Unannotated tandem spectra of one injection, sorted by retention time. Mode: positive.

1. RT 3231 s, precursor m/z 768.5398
mz	INTENSITY
183.9982	5
585.5636	3
625.6697	9
626.6741	17
627.6011	100
670.5933	4
709.5706	22

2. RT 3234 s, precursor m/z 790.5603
mz	INTENSITY
184.0134	12
605.6167	100
606.2897	2
649.5844	10

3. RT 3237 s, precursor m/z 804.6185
mz	INTENSITY
95.0852	2
102.0547	5
146.9816	20
184.0731	100
265.2528	6
313.2725	2
339.2875	4
489.2330	2
599.5027	9
605.5495	87
621.4846	77
649.5178	35
744.5078	3
745.4774	29

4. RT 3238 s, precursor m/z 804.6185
mz	INTENSITY
183.9495	2
605.6194	100
621.5493	6
649.5994	27
745.5630	33
746.6371	30
761.5692	3

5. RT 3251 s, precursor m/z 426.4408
mz	INTENSITY
164.1327	8
185.1088	8
209.1786	9
213.1742	8
258.1506	8
329.3819	14
339.3891	8
365.3573	8
366.2927	19
383.3075	12
384.3795	14
392.4349	9
408.4913	100
409.3884	57

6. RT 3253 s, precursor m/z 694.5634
mz	INTENSITY
124.9995	2
184.0730	100
185.0766	29
186.0774	12

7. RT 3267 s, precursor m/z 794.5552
mz	INTENSITY
124.9996	3
146.9816	12
184.0731	100
185.0767	16
186.0775	3
589.5188	6
611.4998	11
735.4923	3

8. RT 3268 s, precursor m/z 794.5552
mz	INTENSITY
183.9963	91
184.9902	16
185.9872	3
611.5424	15
651.6071	8
652.6746	26
653.6324	100
735.5677	86

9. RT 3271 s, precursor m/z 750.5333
mz	INTENSITY
183.9916	8
185.0143	3
186.0646	3
267.2799	3
364.3067	82
365.2671	100
366.2571	49
385.2870	21
386.2843	42
387.2911	29
609.5405	9
731.6342	5
732.5921	34

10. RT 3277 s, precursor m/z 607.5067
mz	INTENSITY
134.9717	5
185.2087	3
211.0602	5
225.1832	3
261.2685	4
265.2669	6
267.2183	5
277.1866	5
279.2145	100
281.1974	3
291.2722	5
309.2596	5
551.3086	18
589.5540	17

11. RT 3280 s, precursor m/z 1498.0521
mz	INTENSITY
690.6705	11
706.6001	12
716.6865	36
732.6169	89
746.6979	15
766.7194	100
780.7765	26
782.7139	50
792.7316	36
796.6764	12
806.7523	27
808.7616	16
915.8207	11
1439.2804	13

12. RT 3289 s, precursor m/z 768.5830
mz	INTENSITY
184.0129	100
185.0129	20
186.0122	5
526.4456	3
527.3843	6
528.4933	3
585.5544	6
626.6347	3
627.6497	9
709.5867	32

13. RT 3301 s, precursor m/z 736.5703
mz	INTENSITY
184.0730	100
185.0766	25
186.0774	11
359.2575	5
736.5751	4

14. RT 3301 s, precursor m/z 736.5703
mz	INTENSITY
184.0099	81
185.0042	24
185.9945	12
350.2498	3
359.2559	24
376.3275	3
378.3258	100
595.6117	2
718.5996	14

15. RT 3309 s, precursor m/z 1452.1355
mz	INTENSITY
716.5871	5
717.8383	9
718.6105	100
732.6271	12
734.5984	67
735.6344	5
748.6248	14
901.6295	3
917.6464	10
1393.0109	5

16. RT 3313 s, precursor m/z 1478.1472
mz	INTENSITY
718.6652	100
719.6555	55
732.6418	13
733.6115	8
734.6259	16
735.6371	12
744.6709	33
745.7065	17
760.6611	71
761.6570	41
774.7087	14
943.6813	11
944.7090	6
1420.1508	8

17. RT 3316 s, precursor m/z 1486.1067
mz	INTENSITY
692.7225	4
717.7591	11
718.6978	100
732.7892	17
742.6639	16
744.7335	18
756.6691	4
767.7544	6
768.7191	97
780.8236	4
782.6991	18
951.9197	5
978.6665	3
1427.1628	9

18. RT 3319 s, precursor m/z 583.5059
mz	INTENSITY
201.0374	7
203.1111	9
261.2165	5
267.1670	7
269.1731	19
277.2812	11
279.2430	100
285.1659	14
287.2680	5
425.4164	6
491.5019	18
509.5640	5
547.6228	8
565.5610	32

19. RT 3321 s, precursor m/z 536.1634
mz	INTENSITY
147.0655	16
149.0447	48
167.0553	5
221.0842	15
223.0636	10
239.0949	4
281.0510	100
299.0616	68
326.9659	13
341.0174	15
344.9764	16
359.0284	10
415.0367	50
503.1068	3

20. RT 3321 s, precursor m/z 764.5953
mz	INTENSITY
124.9996	3
184.0731	100
185.0767	43
186.0774	42
187.0809	10

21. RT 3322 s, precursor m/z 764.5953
mz	INTENSITY
184.0222	100
185.0083	49
186.0324	48
187.0759	10
705.6033	9

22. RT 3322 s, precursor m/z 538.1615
mz	INTENSITY
147.0654	23
149.0447	73
151.0413	20
281.0509	93
282.0513	41
283.0482	100
299.0613	59
300.0620	26
301.0587	73
328.9630	19
343.0149	20
346.9739	21
361.0254	16
417.0347	86

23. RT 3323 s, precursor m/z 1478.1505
mz	INTENSITY
716.7126	2
717.7750	5
718.6757	100
732.6984	11
734.7516	7
744.7803	13
760.6952	68
761.7980	4
774.7820	15
901.7054	3
943.7424	8
1419.1008	7

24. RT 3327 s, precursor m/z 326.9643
mz	INTENSITY
311.9412	1
326.9653	100

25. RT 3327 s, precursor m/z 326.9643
mz	INTENSITY
250.9278	100
309.3801	26

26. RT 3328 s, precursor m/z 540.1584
mz	INTENSITY
149.0447	55
151.0415	41
281.0510	30
282.0513	24
283.0481	100
284.0487	33
285.0454	39
300.0619	19
301.0589	65
302.0596	23
303.0566	23
417.0344	25
418.0336	22
419.0327	67

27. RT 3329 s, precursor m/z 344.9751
mz	INTENSITY
163.1031	18
285.1546	24
327.1857	100
327.8330	35
329.9598	20

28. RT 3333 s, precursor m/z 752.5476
mz	INTENSITY
146.9819	10
170.9914	8
361.2749	17
362.2773	30
363.2804	13
364.2629	13
365.2620	16
366.2634	11
387.2882	53
388.2928	100
389.2958	79
390.2758	7
492.9267	8
693.4752	24

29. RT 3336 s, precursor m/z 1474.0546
mz	INTENSITY
361.3107	14
364.3019	21
609.6170	29
706.5916	56
723.6422	50
724.6022	22
730.6721	12
732.7639	18
742.6111	16
744.5192	100
750.7761	72
782.6272	50
910.7377	21
1415.4764	17

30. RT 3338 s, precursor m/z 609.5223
mz	INTENSITY
145.0241	4
199.2243	5
213.1535	6
269.2485	7
277.3344	6
279.2861	100
285.2626	6
287.2626	5
305.3139	20
311.3278	6
355.2119	15
517.5690	8
535.5634	6
591.6117	35

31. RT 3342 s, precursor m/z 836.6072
mz	INTENSITY
183.9679	100
184.9712	10
186.0185	4
651.5969	15

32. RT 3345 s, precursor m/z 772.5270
mz	INTENSITY
183.9928	34
184.9938	4
386.2423	4
412.2455	3
631.5714	16
649.5728	9
729.5237	100

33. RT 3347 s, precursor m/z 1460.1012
mz	INTENSITY
308.0785	9
694.6152	3
718.7833	9
732.6547	3
744.7289	16
874.0426	3
882.5269	4
884.6873	70
885.7401	100
899.7825	4
913.8434	4
943.6146	4

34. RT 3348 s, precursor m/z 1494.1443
mz	INTENSITY
734.6155	69
735.6193	91
736.6449	47
748.6815	9
749.6709	18
750.7279	6
760.6418	64
761.6401	100
762.6224	44
774.6217	10
775.7113	17
776.6642	8
944.7275	8
1437.1738	8

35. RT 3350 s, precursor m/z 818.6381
mz	INTENSITY
183.9723	75
255.2240	2
309.3329	4
552.4376	3
633.6309	25
677.7114	10
720.7064	5
759.7103	28
760.6910	100
800.7586	4

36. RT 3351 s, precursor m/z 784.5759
mz	INTENSITY
124.9996	2
146.9817	100
147.9852	7
148.9857	3
184.0732	71
468.2558	4
577.5182	6
578.5220	34
579.5258	15
599.4999	8
600.5037	41
601.5070	18
724.4962	9
725.5003	5

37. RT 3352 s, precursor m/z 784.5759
mz	INTENSITY
184.0461	6
599.6953	3
600.6621	15
601.6448	6
723.9042	13
724.6904	100
725.5681	37

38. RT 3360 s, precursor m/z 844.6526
mz	INTENSITY
184.0748	8
645.9698	2
658.8133	4
659.6992	36
661.6874	6
703.7113	15
762.5877	2
783.9681	4
784.6917	8
785.6549	96
786.6821	100
808.8347	3
826.8253	6

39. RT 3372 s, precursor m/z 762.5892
mz	INTENSITY
183.9967	100
184.9972	28
185.9846	8
378.2849	10
385.3250	4

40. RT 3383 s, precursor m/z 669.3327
mz	INTENSITY
277.2795	14
295.3017	100
340.0413	30
650.2233	4
651.7019	26
652.3913	100

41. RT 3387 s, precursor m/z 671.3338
mz	INTENSITY
295.2790	45
297.3432	24
340.0667	8
341.1095	3
342.0288	17
652.2587	3
653.2034	8
654.3329	100

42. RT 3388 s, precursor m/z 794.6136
mz	INTENSITY
184.0428	37
651.7054	3
652.6979	13
653.6646	100
734.6633	3

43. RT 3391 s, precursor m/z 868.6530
mz	INTENSITY
504.6847	2
586.4711	3
647.4978	2
683.7964	37
685.5086	6
755.8231	2
808.7830	3
809.7531	14
810.7295	100
811.6818	2
850.2398	3
850.9454	9

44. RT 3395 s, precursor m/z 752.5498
mz	INTENSITY
359.3291	16
360.3414	27
361.3248	17
364.3206	39
365.3206	46
366.3241	23
387.3293	10
388.3490	17
389.3550	13
392.3811	77
393.3796	100
394.3538	54
611.6188	100
734.6452	44

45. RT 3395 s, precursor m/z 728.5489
mz	INTENSITY
93.0697	4
95.0851	9
96.0885	3
107.0853	3
109.1012	4
121.1011	4
266.2840	7
267.2869	9
268.2902	3
338.2788	3
363.2893	51
364.2919	100
365.2944	69
366.2663	9

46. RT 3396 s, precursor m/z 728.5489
mz	INTENSITY
363.3436	16
364.3077	81
365.2577	100
366.2183	43
390.2696	3
391.2899	3
587.6091	7
669.5347	3
709.6630	3
710.6025	24

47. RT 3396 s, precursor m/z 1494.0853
mz	INTENSITY
732.7101	22
733.7441	44
734.6934	82
746.7308	5
748.6993	12
759.9274	5
760.7166	100
761.7020	22
762.6744	10
774.7197	14
787.7729	5
917.7272	6
943.7192	6
944.7677	5

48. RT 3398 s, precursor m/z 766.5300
mz	INTENSITY
163.9276	3
184.0167	11
378.3261	6
379.3317	7
380.3483	3
388.3529	4
603.6620	3
625.6245	54
643.6301	6
668.6119	4
707.6324	9
723.6006	100
748.6931	2

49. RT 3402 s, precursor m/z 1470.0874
mz	INTENSITY
363.3428	18
492.1908	21
603.7661	100
708.4878	24
726.1976	17
733.6260	12
736.2999	48
744.8360	42
749.6484	15
762.8837	9
768.6125	24
769.5449	11
966.3857	30
1329.3007	10

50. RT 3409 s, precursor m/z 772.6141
mz	INTENSITY
183.9407	100
184.9521	21
185.9747	5
414.3815	2
629.5755	3
630.5552	3
631.5967	19
649.5413	4
712.5594	3
713.5393	2
729.5151	55
772.6198	4

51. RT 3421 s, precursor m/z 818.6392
mz	INTENSITY
183.9983	10
633.6667	45
635.6366	4
677.6525	22
759.5963	100
760.7026	4
775.6866	17

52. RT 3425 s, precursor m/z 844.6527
mz	INTENSITY
184.0836	3
659.6826	100
660.6264	3
703.7600	9
785.6110	13
786.6801	36
826.8427	3

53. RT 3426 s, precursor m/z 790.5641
mz	INTENSITY
120.9659	9
164.0080	26
184.0730	100
185.0766	29
186.0774	22
187.0809	4
341.3048	3
463.2200	2
607.5033	2
627.5337	13
649.5159	63
731.4984	7
747.4925	17

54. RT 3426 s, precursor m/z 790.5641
mz	INTENSITY
184.0354	11
185.0153	4
186.0399	3
605.6635	100
649.6365	28
731.6411	7
747.6021	29

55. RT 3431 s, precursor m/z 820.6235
mz	INTENSITY
183.9385	51
635.6060	7
679.6098	100
760.6948	4
761.5490	16

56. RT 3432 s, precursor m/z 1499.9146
mz	INTENSITY
599.7051	7
681.6392	10
718.6266	28
723.5724	13
732.6956	7
740.6588	48
774.6641	6
780.6321	4
782.6168	100
783.6153	3
796.7330	4
987.6614	4
1440.5126	5
1441.1331	6

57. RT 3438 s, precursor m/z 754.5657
mz	INTENSITY
363.3225	6
364.2795	82
365.2808	100
366.2650	53
389.3156	21
390.3204	70
391.3014	69
392.2578	23
571.5933	4
612.7294	6
613.5767	92
695.5621	48
711.6032	7
736.6249	41

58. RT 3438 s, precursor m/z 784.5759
mz	INTENSITY
146.9816	26
147.9852	2
184.0731	100
185.0768	6
578.5214	8
579.5260	6
599.4989	4
600.5033	18
601.5070	15
724.4962	13
725.4998	13
784.5778	10

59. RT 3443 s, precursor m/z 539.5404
mz	INTENSITY
253.2246	3
254.2245	4
281.3002	56
282.2713	100
283.2419	52
284.2241	7
299.2804	16
300.2693	28
301.2729	14
309.3057	2
310.3219	4
311.3337	3
520.5784	4
521.6022	17

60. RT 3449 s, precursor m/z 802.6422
mz	INTENSITY
184.0000	100
184.9979	24
186.0471	5
390.3340	4
416.3719	6
444.4147	3
603.6941	12
617.7684	4
742.6125	2
743.7335	3
758.6339	2
759.6791	3
784.7673	5

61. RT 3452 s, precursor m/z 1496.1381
mz	INTENSITY
719.7480	7
720.6377	66
721.6742	100
722.6840	41
734.5805	12
735.7006	13
736.6929	9
774.8429	44
775.7028	87
776.6805	48
789.6731	17
957.7130	6
958.7358	10
959.7874	7

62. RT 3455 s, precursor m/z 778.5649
mz	INTENSITY
184.0267	6
185.0809	3
295.3333	3
385.3194	19
386.3224	35
387.3177	19
389.3556	26
390.3044	70
392.3563	80
393.3359	100
394.3258	47
637.6849	3
759.6726	13
760.6362	39

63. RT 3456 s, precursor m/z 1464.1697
mz	INTENSITY
718.6543	13
719.6741	16
720.6533	100
733.7170	2
734.6636	12
744.6313	74
745.6562	18
746.6683	10
758.6666	14
759.7039	2
903.7766	5
927.7087	9
1405.1100	6

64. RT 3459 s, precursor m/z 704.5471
mz	INTENSITY
95.0850	3
135.1167	3
184.0730	40
266.2844	7
267.2861	7
268.2915	3
313.2729	4
314.2784	10
339.2890	56
340.2922	100
341.2949	64
364.2604	11
365.2640	13
366.2649	7

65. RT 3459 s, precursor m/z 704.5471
mz	INTENSITY
184.0154	2
339.2830	17
340.2987	26
341.2705	15
364.2790	71
365.2693	100
366.2412	54
390.2884	6
391.2730	11
392.2932	6
685.6014	6
686.5790	30

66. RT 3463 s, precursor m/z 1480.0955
mz	INTENSITY
718.7102	6
719.8141	14
720.7383	100
734.6173	17
735.6726	7
745.8522	5
746.7200	10
759.9067	4
760.6775	69
761.7443	6
762.8394	3
774.6825	12
943.8274	10
1421.3986	8

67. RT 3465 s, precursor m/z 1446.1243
mz	INTENSITY
364.3846	8
562.5906	3
602.6995	3
603.6371	42
604.6349	32
629.7538	3
702.6381	9
703.7437	14
742.9873	5
743.9805	15
744.6890	97
745.6871	100
771.7529	4
967.9326	13

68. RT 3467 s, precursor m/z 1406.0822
mz	INTENSITY
339.2869	17
340.3242	12
364.2576	42
365.2559	23
366.3053	4
561.6172	14
562.6006	14
563.6481	8
702.6350	72
703.6313	100
704.6337	57
924.9215	10
925.8832	33
926.8419	27

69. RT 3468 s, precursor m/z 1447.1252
mz	INTENSITY
603.6740	4
604.6267	5
605.6687	4
606.5630	3
703.6190	4
720.7177	2
744.6135	12
745.7817	20
746.6766	100
747.7092	89
968.9791	7
969.9069	2

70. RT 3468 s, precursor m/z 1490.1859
mz	INTENSITY
720.6859	10
744.6617	76
745.6934	24
746.6674	100
758.6882	14
759.6946	4
760.6955	11
770.7003	9
927.7335	9
928.8223	2
929.7349	6
1431.1597	6

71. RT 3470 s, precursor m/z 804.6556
mz	INTENSITY
183.9991	3
385.2742	4
386.3388	8
387.3204	5
418.3214	16
419.3427	27
420.3270	17
605.6274	100
619.6428	9
635.5813	5
663.7314	3
745.6437	5
746.6733	30
786.6305	8

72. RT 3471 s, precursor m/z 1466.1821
mz	INTENSITY
719.7994	7
720.6648	94
721.6704	17
722.6754	5
734.6895	14
744.6862	7
745.7094	13
746.6918	100
747.6391	9
748.7753	5
760.7239	14
903.7557	9
929.7607	9
1407.1813	8

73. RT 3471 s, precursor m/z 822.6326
mz	INTENSITY
184.0328	100
184.9828	11
186.0223	3
639.6556	4
681.6722	4
763.6442	22

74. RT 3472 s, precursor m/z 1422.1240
mz	INTENSITY
364.2922	3
577.5740	6
578.6555	9
702.8690	6
703.8435	6
718.7456	10
719.6743	14
720.6343	100
744.7755	2
942.8684	3
1359.9507	2
1404.2905	2

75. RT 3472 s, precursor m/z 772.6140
mz	INTENSITY
184.0185	100
185.0045	20
186.0390	4
504.4703	2
505.5168	4
506.4654	3
630.7017	4
631.7059	21
712.6138	5

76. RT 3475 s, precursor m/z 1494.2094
mz	INTENSITY
720.7747	4
746.7438	82
747.7411	100
748.7212	35
760.7296	14
761.7350	17
762.7931	6
774.7685	3
929.8619	5
930.8760	10
931.8196	4
1434.3224	5
1435.3453	6

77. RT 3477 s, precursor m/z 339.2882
mz	INTENSITY
81.0320	14
83.0524	9
95.0211	23
97.0583	13
109.0312	16
111.0434	9
121.0070	20
123.0415	8
135.0376	24
149.0640	17
163.0682	12
165.0971	7
247.1968	57
265.2393	100

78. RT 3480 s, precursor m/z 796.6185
mz	INTENSITY
184.0266	100
184.9717	9
527.4230	4
613.6365	5
654.6907	5
655.6685	41
736.7000	6
737.6317	29

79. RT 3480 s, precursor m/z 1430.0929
mz	INTENSITY
339.3128	18
364.2776	17
390.3090	39
462.4235	3
561.6064	10
587.6768	14
684.6766	4
702.0265	5
702.6725	50
710.7399	5
728.5957	100
950.8523	44
979.0123	2
1289.1494	2

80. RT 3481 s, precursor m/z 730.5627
mz	INTENSITY
184.0731	31
265.2521	2
266.2551	2
292.2992	4
293.3033	5
339.2889	63
340.2923	100
341.2950	58
390.2759	9
391.2799	15
392.2826	10
712.5472	2

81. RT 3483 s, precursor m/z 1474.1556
mz	INTENSITY
630.7053	11
728.6498	43
730.5995	21
744.7675	44
746.6390	36
748.5585	18
772.0098	33
772.6747	100
994.8011	37
1054.0363	10
1165.0160	17
1333.2034	17
1346.0375	18
1414.9943	10

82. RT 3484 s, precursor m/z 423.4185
mz	INTENSITY
331.3309	5
333.3726	2
349.3452	12
351.3546	4
369.3819	100

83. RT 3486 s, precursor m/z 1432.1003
mz	INTENSITY
339.2725	23
340.2295	15
364.1850	15
390.3289	53
391.3183	16
563.5721	50
702.5363	33
703.5638	48
704.6165	65
728.6194	87
729.6122	100
730.5947	41
951.8562	33
952.9216	38

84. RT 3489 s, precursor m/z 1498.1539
mz	INTENSITY
720.8663	22
746.6370	45
747.7112	17
748.6246	100
749.7892	59
750.8091	20
796.6287	22
933.8989	43
977.9541	14
1019.0468	14
1125.4943	16
1137.5291	44
1352.2323	20
1480.6421	18

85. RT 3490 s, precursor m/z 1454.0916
mz	INTENSITY
104.1064	5
124.9983	7
169.0281	6
184.0729	100
339.2892	22
341.7470	7
351.0638	6
361.2736	19
729.6055	6
766.8625	7
780.4074	5
919.7778	6
1037.9539	5
1319.2412	6

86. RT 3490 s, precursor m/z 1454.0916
mz	INTENSITY
339.2809	4
361.3035	7
364.2229	11
392.2762	28
561.5709	7
611.5857	9
702.5667	35
734.5612	4
752.5547	100
952.8301	14
974.8757	14

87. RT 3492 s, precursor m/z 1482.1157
mz	INTENSITY
720.7585	37
721.7250	100
734.6787	54
735.7635	86
736.8328	27
746.7863	39
747.9175	100
748.8196	55
749.8535	22
750.7312	24
760.8956	29
761.7955	73
762.7020	54
808.6920	22

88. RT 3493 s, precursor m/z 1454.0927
mz	INTENSITY
364.2934	14
390.3863	16
392.3271	46
393.4233	16
563.6389	48
702.6823	19
703.6484	33
704.6456	56
728.6169	43
752.6678	100
753.6984	77
754.6471	33
954.9585	14
976.9910	24

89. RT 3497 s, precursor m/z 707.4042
mz	INTENSITY
184.0018	18
322.0385	35
333.3565	26
351.3878	100
441.3239	3
561.6115	4
564.6341	3
565.6231	8
566.6515	14
583.6806	6
587.7031	5
609.6397	7
689.6630	15
690.4634	51

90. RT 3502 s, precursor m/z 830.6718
mz	INTENSITY
184.0185	64
384.2645	9
446.4487	23
470.5596	10
500.5661	7
630.7787	11
631.7562	92
645.7592	100
689.7133	39
743.6017	7
771.6345	98
772.7966	22
787.6998	24
812.8193	42

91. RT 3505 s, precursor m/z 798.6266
mz	INTENSITY
183.9905	100
184.9681	17
185.9659	3
738.5943	9
739.5944	3
755.5455	4

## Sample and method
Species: Homo sapiens
Mass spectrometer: LTQ Orbitrap Velos
Time: 3 hours
Material: Calu-3 2B4 cells
Treatment: MERS-CoV delta35 mutant infection
Method: lipidomics, positive mode
Title: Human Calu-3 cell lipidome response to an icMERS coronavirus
